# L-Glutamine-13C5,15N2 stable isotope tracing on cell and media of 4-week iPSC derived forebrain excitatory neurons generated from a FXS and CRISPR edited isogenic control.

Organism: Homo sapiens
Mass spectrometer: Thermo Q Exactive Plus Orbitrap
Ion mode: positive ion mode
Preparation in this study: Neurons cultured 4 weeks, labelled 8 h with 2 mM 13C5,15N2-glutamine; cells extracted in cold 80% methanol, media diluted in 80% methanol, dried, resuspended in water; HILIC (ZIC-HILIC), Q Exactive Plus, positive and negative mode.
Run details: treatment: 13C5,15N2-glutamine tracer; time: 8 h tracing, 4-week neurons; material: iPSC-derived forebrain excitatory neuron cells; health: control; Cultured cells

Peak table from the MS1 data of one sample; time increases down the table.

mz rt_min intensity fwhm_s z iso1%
280.163 0.10 3.4e4 10 - -
322.910 0.12 3.3e4 33 - -
85.040 0.15 5.0e4 41 - -
99.067 0.15 4.7e4 7 - -
98.080 0.15 3.1e4 13 - -
121.102 0.17 2.7e4 7 - -
232.119 0.19 3.1e4 9 - -
277.095 0.19 2.8e4 10 - -
149.108 0.22 6.3e4 9 - -
134.097 0.22 6.2e4 7 - -
210.149 0.22 4.1e4 13 - -
190.098 0.22 3.6e4 13 - -
680.480 0.24 4.6e4 77 - -
101.035 0.27 4.7e4 20 - -
225.196 0.29 3.5e4 12 - -
186.185 0.29 3.5e4 19 - -
254.175 0.32 3.5e4 35 - -
167.090 0.34 3.8e4 48 - -
87.045 0.34 3.7e4 32 - -
239.128 0.36 3.8e4 19 - -
167.107 0.36 3.7e4 9 - -
81.070 0.36 2.9e4 13 - -
551.632 0.36 2.8e4 19 - -
118.087 0.39 6.9e5 6 - -
229.119 0.39 3.6e4 10 - -
205.109 0.39 2.9e4 7 - -
114.111 0.41 4.7e4 25 - -
847.292 0.41 3.0e4 12 - -
169.109 0.44 2.8e4 13 - -
118.087 0.46 7.7e5 7 - -
207.124 0.46 4.3e4 15 - -
208.133 0.46 3.8e4 47 - -
298.274 0.46 3.0e4 15 - -
130.155 0.49 1.2e5 25 - -
130.149 0.49 6.0e4 26 - -
130.168 0.49 5.4e4 29 - -
306.072 0.49 4.6e4 20 - -
161.092 0.49 4.0e4 23 - -
312.362 0.49 3.8e4 17 - -
133.064 0.49 3.6e4 35 - -
296.052 0.49 2.9e4 6 - -
130.154 0.51 1.4e5 25 - -
214.099 0.53 4.6e4 103 - -
536.165 0.53 4.2e4 32 - -
105.034 0.53 4.1e4 89 - -
226.123 0.53 4.0e4 35 - -
211.144 0.53 3.7e4 31 - -
113.091 0.53 3.3e4 26 - -
100.087 0.53 3.1e4 10 - -
130.207 0.53 3.0e4 13 - -
256.263 0.56 4.8e4 26 - -
197.092 0.56 4.7e4 73 - -
175.119 0.56 4.3e4 93 - -
155.093 0.56 4.0e4 15 - -
189.114 0.56 3.8e4 10 - -
187.098 0.56 3.6e4 12 - -
261.110 0.56 3.5e4 33 - -
147.092 0.56 3.2e4 12 - -
130.166 0.58 6.2e4 25 - -
205.086 0.58 4.6e4 92 - -
149.096 0.58 4.6e4 92 - -
214.253 0.58 3.7e4 54 - -
209.154 0.58 3.6e4 33 - -
179.082 0.58 3.6e4 13 - -
171.138 0.58 3.5e4 9 - -
194.154 0.58 2.9e4 25 - -
233.079 0.61 4.1e4 49 - -
105.074 0.61 3.5e4 13 - -
280.163 0.61 3.4e4 17 - -
172.112 0.63 4.0e4 97 - -
108.064 0.63 3.8e4 19 - -
319.284 0.63 3.1e4 22 - -
186.088 0.66 3.8e4 23 - -
277.180 0.66 2.8e4 12 - -
196.170 0.66 2.6e4 13 - -
154.072 0.68 4.1e4 35 - -
78.956 0.68 4.0e4 20 - -
134.097 0.68 3.9e4 23 - -
180.077 0.68 3.7e4 16 - -
209.190 0.68 3.6e4 28 - -
114.111 0.68 3.3e4 7 - -
394.353 0.68 3.2e4 12 - -
192.113 0.68 2.8e4 15 - -
213.233 0.70 6.6e4 31 - -
182.081 0.70 4.6e4 29 - -
166.123 0.70 4.0e4 52 - -
212.128 0.70 3.2e4 19 - -
242.284 0.70 3.1e4 22 - -
73.085 0.73 4.6e4 16 - -
196.108 0.73 4.2e4 84 - -
161.092 0.73 3.9e4 76 - -
332.186 0.73 3.0e4 12 - -
232.181 0.73 2.9e4 16 - -
228.146 0.73 2.8e4 12 - -
75.058 0.75 4.0e4 33 - -
285.181 0.75 2.9e4 13 - -
337.296 0.78 6.2e4 49 - -
256.263 0.78 4.9e4 22 - -
133.101 0.78 4.4e4 49 - -
850.784 0.78 4.4e4 73 - -
189.123 0.78 4.2e4 79 - -
239.128 0.78 4.1e4 20 - -
96.064 0.78 3.4e4 10 - -
382.877 0.78 3.1e4 15 - -
772.273 0.80 3.5e4 22 - -
162.091 0.80 3.3e4 19 - -
137.059 0.80 3.2e4 25 - -
164.107 0.80 3.1e4 13 - -
193.097 0.80 3.0e4 12 - -
515.413 0.83 3.2e4 17 - -
846.291 0.85 4.2e4 41 - -
187.144 0.85 4.2e4 71 - -
229.119 0.85 3.7e4 29 - -
81.070 0.85 3.0e4 32 - -
175.087 0.87 4.5e4 10 - -
121.101 0.87 4.3e4 15 - -
209.129 0.87 3.5e4 10 - -
265.155 0.87 3.5e4 9 - -
179.082 0.87 3.5e4 29 - -
400.887 0.87 3.4e4 20 - -
98.985 0.87 2.9e4 10 - -
122.060 0.90 4.3e4 25 - -
239.212 0.90 3.6e4 12 - -
848.768 0.90 3.4e4 19 - -
95.025 0.90 3.3e4 35 - -
262.144 0.90 3.3e4 16 - -
277.062 0.90 3.1e4 9 - -
159.100 0.92 3.5e4 13 - -
149.107 0.92 3.5e4 36 - -
312.362 0.92 3.4e4 15 - -
186.087 0.92 3.2e4 22 - -
208.170 0.95 5.2e4 83 - -
105.074 0.95 4.3e4 39 - -
186.149 0.95 4.3e4 51 - -
438.379 0.95 3.6e4 22 - -
223.169 0.95 3.4e4 12 - -
108.069 0.95 3.1e4 9 - -
245.149 0.95 2.6e4 10 - -
283.165 0.97 4.0e4 22 - -
244.933 0.97 3.3e4 20 - -
536.165 1.00 3.7e4 28 - -
232.170 1.02 3.9e4 25 - -
280.162 1.02 3.7e4 10 - -
272.258 1.02 3.5e4 20 - -
162.076 1.04 4.8e4 55 - -
150.027 1.04 3.9e4 20 - -
296.052 1.07 4.3e4 71 - -
201.123 1.07 3.7e4 35 - -
142.061 1.09 4.3e4 102 - -
132.066 1.09 3.9e4 74 - -
121.084 1.12 4.5e4 12 - -
222.149 1.12 3.7e4 25 - -
270.315 1.12 3.5e4 25 - -
242.284 1.12 3.4e4 26 - -
144.113 1.12 3.2e4 19 - -
182.190 1.14 1.0e5 52 - -
257.150 1.14 4.4e4 67 - -
71.061 1.14 3.8e4 13 - -
194.154 1.14 3.6e4 51 - -
187.098 1.14 3.5e4 15 - -
180.077 1.14 3.4e4 16 - -
253.191 1.14 3.1e4 16 - -
111.067 1.14 2.9e4 32 - -
168.946 1.17 4.9e4 86 - -
176.082 1.17 4.4e4 42 - -
846.291 1.17 3.8e4 9 - -
209.165 1.17 3.8e4 70 - -
221.074 1.17 3.6e4 68 - -
306.072 1.17 3.5e4 23 - -
98.985 1.17 2.9e4 13 - -
161.071 1.19 4.7e4 32 - -
108.064 1.19 4.2e4 23 - -
220.119 1.19 3.9e4 57 - -
210.149 1.19 3.8e4 28 - -
212.085 1.19 3.4e4 39 - -
84.064 1.19 3.3e4 10 - -
820.737 1.19 2.7e4 12 - -
199.217 1.21 2.1e5 26 - -
225.196 1.21 4.6e4 54 - -
107.086 1.21 3.6e4 10 - -
376.305 1.21 2.9e4 15 - -
339.312 1.24 1.6e5 67 - -
822.753 1.24 4.4e4 28 - -
96.064 1.24 3.9e4 26 - -
223.169 1.24 3.6e4 31 - -
178.086 1.24 3.2e4 16 - -
119.061 1.24 2.9e4 19 - -
772.273 1.26 4.3e4 10 - -
137.059 1.26 3.2e4 25 - -
78.956 1.29 4.9e4 54 - -
106.066 1.31 4.5e4 70 - -
209.190 1.31 3.6e4 41 - -
146.118 1.33 3.5e4 32 - -
232.181 1.33 2.8e4 7 - -
196.097 1.33 2.7e4 9 - -
297.242 1.36 3.8e4 89 - -
226.123 1.36 3.6e4 12 - -
121.084 1.36 3.1e4 28 - -
244.933 1.41 3.4e4 29 - -
228.146 1.41 3.0e4 13 - -
